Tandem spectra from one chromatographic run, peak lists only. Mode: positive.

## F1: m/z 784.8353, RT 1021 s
#1 723.3625   100
#2 656.5532   78
#3 725.8038   73
#4 780.4155   64
#5 701.9319   58
#6 779.4723   53
#7 701.2110   52
#8 614.4915   50
#9 598.4448   45
#10 503.0542   44
#11 767.7720   43
#12 529.1608   41
#13 703.3945   40
#14 740.8034   35

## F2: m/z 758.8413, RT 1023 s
#1 633.4118   100
#2 501.1579   67
#3 675.2133   53
#4 496.1454   53
#5 634.3196   53
#6 756.5732   44
#7 754.7723   44
#8 739.5206   38
#9 504.1595   37
#10 480.0400   28
#11 519.5844   28
#12 756.1794   28
#13 676.2705   26
#14 502.0897   26

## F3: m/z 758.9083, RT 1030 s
#1 633.3123   100
#2 675.1606   92
#3 585.2079   79
#4 496.1425   74
#5 676.2916   64
#6 478.2112   55
#7 713.3038   47
#8 635.3971   45
#9 337.8665   40
#10 757.3413   38
#11 677.2170   36
#12 678.3652   36
#13 684.2723   35
#14 710.4908   35

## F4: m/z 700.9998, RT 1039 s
#1 682.5512   100
#2 683.6423   52
#3 664.5114   20
#4 646.6403   16
#5 684.5797   15
#6 665.5236   12
#7 682.2498   9
#8 664.7135   4
#9 400.0923   3
#10 283.0690   3
#11 669.4592   3
#12 424.1312   2

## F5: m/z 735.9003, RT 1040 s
#1 615.3889   100
#2 456.0716   29
#3 616.3398   22
#4 480.2289   18
#5 474.2613   12
#6 653.0842   10
#7 235.9523   10
#8 493.1152   9
#9 457.1334   8
#10 616.4852   8
#11 543.2404   7
#12 405.0217   7
#13 527.1162   6
#14 655.1469   5

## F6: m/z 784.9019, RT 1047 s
#1 738.6466   100
#2 576.5018   98
#3 577.3660   97
#4 415.1790   89
#5 721.3076   87
#6 502.1851   79
#7 768.3975   71
#8 710.5854   55
#9 503.0841   52
#10 310.9908   50
#11 705.0531   45
#12 295.0446   41
#13 742.3672   37
#14 701.1473   36

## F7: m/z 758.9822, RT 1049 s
#1 480.4283   100
#2 575.4083   98
#3 346.9281   51
#4 722.5217   46
#5 699.3544   44
#6 576.4329   40
#7 611.2412   40
#8 713.3651   37
#9 509.9903   35
#10 503.1177   31
#11 337.1462   18
#12 399.0286   14
#13 739.2407   11
#14 574.3854   3

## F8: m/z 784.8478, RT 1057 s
#1 521.0844   100
#2 767.3659   89
#3 502.7718   87
#4 511.1084   58
#5 520.2290   48
#6 490.1465   43
#7 601.4282   37
#8 330.8965   35
#9 639.3668   32
#10 514.1772   26
#11 452.8027   25
#12 702.8055   22
#13 782.9285   21
#14 755.1160   21

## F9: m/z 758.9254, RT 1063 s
#1 572.1467   100
#2 497.0960   38
#3 624.1102   15
#4 701.8549   10
#5 700.7812   2

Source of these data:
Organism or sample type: Fungi
Acquired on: amaZon X
Preparation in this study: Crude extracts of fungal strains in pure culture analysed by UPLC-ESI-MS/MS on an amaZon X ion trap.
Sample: material: crude extract of pure fungal culture; setting: root endosphere isolate; method: UPLC-ESI-MS/MS, amaZon X
Study: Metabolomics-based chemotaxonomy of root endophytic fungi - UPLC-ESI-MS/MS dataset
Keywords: Endophytes, Fungi
